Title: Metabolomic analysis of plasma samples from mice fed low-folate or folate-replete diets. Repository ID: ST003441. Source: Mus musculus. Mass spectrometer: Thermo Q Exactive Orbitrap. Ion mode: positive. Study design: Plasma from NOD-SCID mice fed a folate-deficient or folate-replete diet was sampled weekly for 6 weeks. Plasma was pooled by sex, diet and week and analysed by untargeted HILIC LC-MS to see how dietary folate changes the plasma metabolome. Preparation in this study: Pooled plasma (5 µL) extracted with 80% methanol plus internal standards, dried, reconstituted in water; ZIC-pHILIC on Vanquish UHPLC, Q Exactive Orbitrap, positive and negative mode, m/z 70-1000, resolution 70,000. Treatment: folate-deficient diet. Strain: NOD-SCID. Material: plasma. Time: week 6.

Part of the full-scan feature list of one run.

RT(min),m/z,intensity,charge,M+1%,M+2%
0.28,89.060,5.8e6,-,-,-
0.32,85.076,1.4e6,-,-,-
0.38,149.023,2.0e6,-,-,-
0.48,85.076,3.4e6,-,-,-
0.62,85.076,3.5e6,-,-,-
0.70,130.086,1.8e6,-,-,-
0.70,146.980,1.5e6,-,-,-
0.76,89.060,6.1e6,-,-,-
0.76,73.065,4.8e6,-,-,-
0.80,136.105,3.2e6,-,-,-
0.82,85.076,2.2e6,-,-,-
0.82,112.087,1.6e6,-,-,-
0.90,136.105,2.8e6,-,-,-
1.00,89.060,5.3e6,-,-,-
1.00,114.091,3.0e6,-,-,-
1.26,85.076,2.8e6,-,-,-
1.28,146.980,1.4e6,-,-,-
1.30,73.065,4.4e6,-,-,-
1.30,144.982,3.3e6,-,-,-
1.34,136.105,3.4e6,-,-,-
1.34,130.086,1.9e6,-,-,-
1.40,89.060,5.9e6,-,-,-
1.40,149.023,2.1e6,-,-,-
1.44,114.091,3.5e6,-,-,-
1.52,885.366,7.4e6,1,58,16
1.52,902.393,6.7e6,1,53,17
1.52,627.533,3.2e6,1,47,11
1.52,904.589,2.5e6,1,57,25
1.52,89.617,2.0e6,-,-,-
1.54,665.498,2.2e6,2,53,-
1.54,869.370,2.0e6,1,67,19
1.56,86.951,4.5e6,-,-,-
1.56,607.457,2.6e6,2,68,-
1.56,636.478,2.4e6,2,83,-
1.56,549.416,2.0e6,2,56,-
1.58,830.568,2.7e6,1,48,-
1.58,578.436,2.4e6,2,52,-
1.58,694.518,1.5e6,2,86,-
1.58,744.553,1.4e6,1,47,-
1.60,782.567,9.8e7,1,49,-
1.60,806.568,7.7e7,1,53,-
1.60,832.584,1.2e7,1,54,-
1.60,89.618,3.7e6,-,-,-
1.60,804.552,2.3e6,1,52,-
1.60,87.175,2.3e6,-,-,-
1.60,87.063,2.2e6,-,-,-
1.60,89.729,1.8e6,-,-,-
1.62,758.567,2.2e8,1,47,-
1.62,784.582,5.9e7,1,46,-
1.62,810.599,4.3e7,1,49,26
1.62,834.599,2.2e7,1,52,21
1.62,84.284,1.0e7,-,-,-
1.62,756.552,8.5e6,1,45,-
1.62,780.552,7.7e6,1,48,-
1.62,84.396,4.8e6,-,-,-
1.62,732.552,4.4e6,1,43,-
1.62,84.283,3.0e6,-,-,-
1.62,90.066,1.9e6,-,-,-
1.62,338.341,1.9e6,1,24,-
1.62,84.395,1.4e6,-,-,-
1.64,772.583,3.5e6,1,54,27
1.64,796.582,1.5e6,1,49,-
1.64,735.571,1.4e6,1,30,-
1.64,315.174,1.4e6,-,-,-
1.66,786.598,8.8e7,1,47,16
1.66,703.573,5.0e6,1,45,12
1.66,87.399,4.0e6,-,-,-
1.66,87.511,1.9e6,-,-,-
1.68,84.508,2.4e6,-,-,-
1.68,265.252,1.5e6,-,-,-
1.68,820.583,1.3e6,1,44,-
1.70,282.279,7.2e7,1,19,2
1.70,393.286,3.9e7,1,22,3
1.70,376.259,2.8e7,1,22,3
1.70,280.263,2.6e7,1,20,2
1.70,310.310,2.5e6,1,25,-
1.72,734.568,3.3e6,-,-,-
1.74,256.263,3.5e6,1,23,-
1.74,563.551,3.4e6,1,37,-
1.74,263.237,2.9e6,-,-,-
1.74,814.624,1.6e6,1,39,-
1.74,561.534,1.5e6,1,48,-
1.75,789.614,3.7e6,-,-,-
1.75,570.353,3.3e6,1,32,-
1.75,585.271,1.8e6,1,38,-
1.77,184.073,2.0e7,-,-,-
1.77,125.000,3.3e6,-,-,-
1.77,239.164,3.1e6,1,17,-
1.77,254.248,1.4e6,1,27,-
1.79,538.387,1.9e6,1,32,-
1.83,524.371,1.4e8,1,29,5
1.83,522.356,1.1e8,1,29,-
1.83,544.340,7.2e7,1,31,-
1.83,568.339,3.7e7,1,36,-
1.83,546.357,1.7e7,1,34,-
1.83,125.015,6.7e6,-,-,-
1.83,280.136,6.5e6,1,21,-
1.83,73.065,3.9e6,-,-,-
1.83,510.355,3.9e6,-,-,-
1.83,548.373,3.3e6,1,30,-
1.83,502.293,3.0e6,-,-,-
1.83,228.196,3.0e6,-,-,-
1.83,519.327,1.6e6,-,-,-
1.85,520.340,2.5e8,1,29,-
1.85,191.164,1.7e7,1,11,-
1.85,542.324,5.1e6,-,-,-
1.85,115.112,4.1e6,1,7,-
1.85,496.378,2.1e6,-,-,-
1.85,269.099,1.9e6,-,-,-
1.85,526.293,1.7e6,1,36,-
1.87,482.324,3.1e6,-,-,-
1.87,550.388,2.3e6,-,-,-
1.89,496.340,3.1e8,1,27,4
1.89,494.324,1.2e7,-,-,-
1.89,518.323,5.5e6,-,-,-
1.89,478.292,2.9e6,1,36,-
1.89,454.293,2.3e6,1,39,-
1.89,991.670,1.8e6,1,43,-
1.89,520.299,1.8e6,-,-,-
1.89,296.131,1.4e6,-,-,-
1.91,613.350,6.3e6,1,41,28
1.91,237.148,1.6e6,-,-,-
1.93,115.054,2.1e6,-,-,-
1.93,468.308,1.7e6,-,-,-
1.93,543.327,1.5e6,-,-,-
1.95,238.089,8.4e6,-,-,-
1.95,222.086,4.9e6,-,-,-
1.95,495.328,2.9e6,-,-,-
1.95,252.078,2.0e6,-,-,-
1.95,116.061,1.6e6,-,-,-
1.97,235.090,3.7e6,1,16,-
1.98,238.099,1.7e9,1,14,32
1.98,239.098,8.3e6,-,-,-
1.98,241.094,2.8e6,-,-,-
1.98,165.028,1.9e6,-,-,-
1.98,151.031,1.9e6,-,-,-
2.00,220.089,1.6e7,1,17,-
2.00,152.026,3.2e6,-,-,-
2.00,165.046,2.6e6,-,-,-
2.00,115.054,2.3e6,-,-,-
2.00,236.084,2.2e6,-,-,-
2.00,141.010,1.5e6,-,-,-
2.02,238.200,3.6e6,-,-,-
2.02,238.080,1.8e6,-,-,-
2.02,191.044,1.7e6,-,-,-
2.04,163.031,5.2e6,1,12,-
2.04,85.076,4.1e6,-,-,-
2.04,166.042,3.7e6,-,-,-
2.04,149.117,2.8e6,-,-,-
2.04,128.062,2.2e6,-,-,-
2.04,129.070,1.4e6,-,-,-
2.06,125.015,9.3e7,1,8,32
2.06,165.010,3.0e6,1,16,-
2.06,198.185,1.7e6,-,-,-
2.08,207.057,1.4e8,1,13,30
2.08,179.062,3.5e7,1,14,32
2.08,226.180,3.3e7,1,13,-
2.08,89.060,1.2e7,-,-,-
2.08,244.190,1.1e7,1,15,-
2.08,222.068,5.0e6,1,14,43
2.08,467.267,3.7e6,1,26,42
2.08,388.253,1.9e6,-,-,-
2.08,225.082,1.8e6,-,-,-
2.08,168.039,1.6e6,-,-,-
2.10,224.084,4.0e8,1,13,32
2.10,117.091,7.6e6,1,10,-
2.10,189.047,4.5e6,-,-,-
2.10,206.073,4.4e6,1,17,31
2.10,238.005,2.2e6,-,-,-
2.10,180.175,2.1e6,-,-,-
2.10,182.063,1.4e6,-,-,-
2.12,135.102,1.0e8,1,7,1
2.12,254.094,6.3e7,1,14,33
2.12,73.065,8.9e6,-,-,-
2.12,114.091,7.0e6,1,7,-
2.12,130.086,4.4e6,-,-,-
2.12,237.106,4.3e6,-,-,-
2.12,152.128,3.0e6,-,-,-
2.12,344.227,2.4e6,-,-,-
2.12,267.116,1.8e6,-,-,-
2.14,251.085,3.7e6,1,13,-
2.16,253.100,1.5e7,-,-,-
2.16,283.175,4.5e6,-,-,-
2.16,346.222,4.3e6,1,24,-
2.16,212.164,3.6e6,-,-,-
2.16,300.201,3.6e6,-,-,-
2.18,302.196,2.7e8,1,16,2
2.18,239.149,3.2e7,1,14,2
2.18,248.222,2.3e7,1,14,-
2.18,256.175,5.4e6,-,-,-
2.18,223.052,3.2e6,-,-,-
2.18,265.164,2.4e6,-,-,-
2.18,102.091,1.9e6,-,-,-
2.18,400.152,1.8e6,-,-,-
2.18,226.090,1.6e6,-,-,-
2.20,414.131,3.5e7,1,22,30
2.20,218.102,2.8e7,1,10,-
2.20,130.050,1.2e7,1,5,-
2.20,172.060,4.2e6,-,-,-
2.20,402.212,2.0e6,-,-,-
2.20,430.126,2.0e6,-,-,-
2.20,176.092,1.9e6,-,-,-
2.20,133.086,1.9e6,-,-,-
2.20,200.092,1.9e6,-,-,-
2.20,222.059,1.6e6,-,-,-
2.22,833.758,1.7e6,3,95,-
2.22,172.097,1.6e6,-,-,-
2.25,827.748,2.7e6,3,129,-
2.27,195.123,1.7e7,1,9,-
2.29,247.166,2.9e6,1,17,-
2.31,177.047,3.9e6,1,15,35
2.31,205.042,3.2e6,-,-,-
2.31,222.109,1.5e6,-,-,-
2.33,240.079,1.0e8,1,13,32
2.33,195.057,9.0e6,1,14,30
2.33,151.031,2.3e6,-,-,-
2.33,209.073,2.1e6,-,-,-
2.33,457.173,1.6e6,1,19,27
2.35,221.111,2.2e8,1,13,5
2.39,246.206,1.1e7,1,13,-
2.39,114.091,4.0e6,-,-,-
2.39,144.982,3.0e6,-,-,-
2.43,125.071,2.9e6,-,-,-
2.53,144.982,3.2e6,-,-,-
2.53,169.097,1.6e6,1,13,-
2.55,252.078,2.2e6,1,16,35
2.59,130.050,4.2e6,-,-,-
2.59,144.982,3.2e6,-,-,-
2.65,151.097,5.2e6,1,7,-
2.65,194.081,4.1e6,-,-,-
2.65,73.065,3.9e6,-,-,-
2.72,73.065,4.7e6,-,-,-
2.74,85.076,3.0e6,-,-,-
2.76,256.073,2.2e6,1,11,30
2.78,158.045,2.7e6,1,8,-
2.80,204.087,7.0e6,-,-,-
2.82,162.076,2.3e6,1,9,-
2.86,202.180,1.7e8,1,12,1
2.90,226.069,1.9e6,-,-,-
3.00,123.055,1.1e8,1,7,-
3.00,400.115,7.0e6,1,22,31
3.00,235.119,2.6e6,1,12,7
3.04,124.087,2.7e6,-,-,-
3.06,154.050,1.6e6,-,-,-
3.10,430.126,1.4e7,-,-,-
3.12,73.065,5.1e6,-,-,-
3.12,247.108,4.4e6,1,15,-
3.12,171.113,3.6e6,-,-,-
3.12,246.170,2.9e6,1,16,-
3.12,190.050,2.9e6,1,12,-
3.12,130.065,1.5e6,-,-,-
3.16,124.087,3.1e6,-,-,-
3.16,125.071,2.8e6,-,-,-
3.18,153.066,8.0e6,1,7,-
3.18,432.122,4.3e6,-,-,-
3.18,431.129,2.9e6,-,-,-
3.22,154.086,1.4e6,1,9,-
3.24,130.086,7.8e6,1,7,-
3.24,146.980,2.5e6,1,6,-
3.26,144.982,5.5e6,-,-,-
3.28,148.097,3.5e6,1,7,-
3.30,73.065,4.8e6,-,-,-
3.30,170.118,1.4e6,-,-,-
3.32,173.081,1.4e6,-,-,-
3.38,134.081,3.1e6,-,-,-
3.52,116.071,4.7e6,1,6,-
3.54,134.081,1.3e7,1,5,-
3.54,106.086,4.3e6,1,4,-
3.56,154.061,1.5e6,1,8,36
3.60,73.065,4.7e6,-,-,-
3.62,124.087,3.6e6,-,-,-
3.68,413.137,4.2e6,-,-,-
3.74,135.102,4.4e7,-,-,-
3.74,232.154,7.6e6,1,11,-
3.78,124.087,2.5e6,-,-,-
3.82,271.075,2.9e6,-,-,-
3.84,171.113,2.7e6,-,-,-
3.84,168.066,1.8e6,1,10,-
3.86,150.055,1.4e6,-,-,-
4.00,135.102,4.0e7,-,-,-
4.00,124.087,2.6e6,-,-,-
4.00,206.081,1.7e6,1,10,-
4.03,146.980,2.1e6,-,-,-
4.05,134.060,9.2e6,1,8,-
4.15,124.087,2.6e6,-,-,-
4.21,73.065,4.8e6,-,-,-
4.29,162.076,1.8e6,1,8,-
4.29,84.044,1.5e6,-,-,-
4.33,130.086,6.8e6,-,-,-
4.33,114.055,4.0e6,1,6,-
4.35,139.050,3.5e6,1,7,-
4.41,84.044,3.1e6,-,-,-
4.43,85.076,2.1e6,-,-,-
4.45,114.066,1.5e6,-,-,-
4.47,177.095,9.6e6,-,-,-
4.49,117.085,1.7e6,-,-,-
4.51,89.060,6.3e6,-,-,-
4.51,117.091,3.6e6,-,-,-
4.53,125.071,2.7e6,-,-,-
4.63,176.092,1.7e8,1,8,1
4.63,130.050,3.0e7,1,5,1
4.63,130.086,1.4e7,1,8,-
4.65,258.170,1.5e7,1,14,1
4.65,84.044,5.0e6,-,-,-
4.65,159.065,3.5e6,1,8,-
4.65,198.074,2.0e6,1,10,-
4.65,166.072,1.9e6,1,8,-
4.69,73.065,5.1e6,-,-,-
4.69,124.087,3.3e6,-,-,-
4.69,85.076,2.5e6,-,-,-
4.71,114.066,6.6e7,1,5,-
4.71,117.085,2.9e7,1,4,-
4.71,218.139,5.5e6,1,11,-
4.73,84.044,4.0e6,-,-,-
4.74,166.086,5.3e6,-,-,-
4.74,73.065,4.9e6,-,-,-
4.74,129.105,1.3e6,-,-,-
4.76,117.091,3.6e6,-,-,-
4.76,115.070,2.2e6,-,-,-
4.78,220.118,7.2e6,1,10,-
4.78,125.071,2.7e6,-,-,-
4.80,226.082,4.4e6,1,10,-
4.80,112.051,1.4e6,-,-,-
4.84,117.091,3.4e6,-,-,-
4.86,162.076,6.9e6,1,7,-
4.90,103.054,1.4e6,-,-,-
4.96,73.065,4.9e6,-,-,-
5.00,149.060,1.9e6,1,15,-
5.02,166.086,1.2e8,1,10,-
5.02,120.081,1.1e8,1,7,-
5.02,118.065,2.5e6,1,9,-
5.02,103.054,2.1e6,1,10,-
5.04,413.137,1.0e7,1,20,4
5.04,130.050,2.6e6,-,-,-
5.04,229.155,2.2e6,1,16,-
5.06,129.105,4.8e7,-,-,-
5.06,176.113,4.8e7,-,-,-
5.06,175.110,3.7e6,-,-,-
5.06,128.101,3.4e6,-,-,-
5.06,131.049,2.0e6,1,10,-
5.06,111.081,1.9e6,-,-,-
5.08,833.758,1.4e6,-,-,-
5.12,135.102,5.1e7,-,-,-
5.12,89.060,6.6e6,1,2,-
5.12,117.091,3.4e6,-,-,-
5.14,212.095,7.7e7,1,8,-
5.14,149.117,1.4e6,-,-,-
5.16,827.748,2.6e6,3,123,-
5.20,120.102,2.3e6,1,5,-
5.24,214.091,3.4e6,-,-,-
5.28,146.980,2.1e6,-,-,-
5.30,828.751,1.4e6,-,-,-
5.32,125.071,2.8e6,-,-,-
5.36,112.051,6.3e6,1,5,12
5.36,144.982,5.4e6,1,5,-
5.42,124.087,3.0e6,-,-,-
5.44,132.102,8.3e6,-,-,-
5.46,86.096,4.5e6,-,-,-
5.52,129.105,1.4e6,-,-,-
5.56,86.096,1.9e7,-,-,-
5.56,92.110,2.7e6,-,-,-
5.56,247.166,2.1e6,-,-,-
5.59,135.102,4.4e7,-,-,-
5.59,89.060,5.6e6,-,-,-
5.59,73.065,4.5e6,-,-,-
5.61,132.102,6.6e7,-,-,-
5.63,86.096,3.5e7,-,-,-
5.63,76.076,2.4e6,-,-,-
5.65,124.087,3.0e6,-,-,-
5.67,209.092,2.4e6,-,-,-
5.69,132.102,8.8e7,1,7,-
5.69,139.119,1.6e7,-,-,-
5.71,86.096,4.2e7,1,6,-
5.73,92.110,7.1e6,-,-,-
5.77,87.100,2.0e6,-,-,-
5.79,76.076,6.0e7,-,-,-
5.79,73.065,4.6e6,-,-,-
5.85,76.076,8.3e7,1,0,-
5.86,89.060,6.2e6,-,-,-
5.86,124.087,2.5e6,-,-,-
5.88,77.079,2.9e6,1,7,-
5.88,130.050,2.3e6,-,-,-
5.90,151.144,1.7e7,1,6,1
5.90,202.119,1.4e6,1,8,-
5.92,77.079,3.1e6,-,-,-
5.92,124.087,2.6e6,-,-,-
5.92,125.071,2.1e6,-,-,-
5.94,135.102,5.2e7,-,-,-
5.94,73.065,5.2e6,-,-,-
5.94,117.091,3.6e6,-,-,-
5.98,204.123,7.1e7,1,10,1
5.98,132.102,4.5e7,-,-,-
5.98,137.046,5.1e6,-,-,-
5.98,114.091,3.5e6,-,-,-
5.98,77.079,2.1e6,-,-,-
6.00,145.050,2.6e6,1,6,-
6.02,162.076,2.9e7,1,6,1
6.02,130.050,5.9e6,1,7,-
6.02,116.071,2.8e6,1,7,-
6.06,135.102,5.2e7,-,-,-
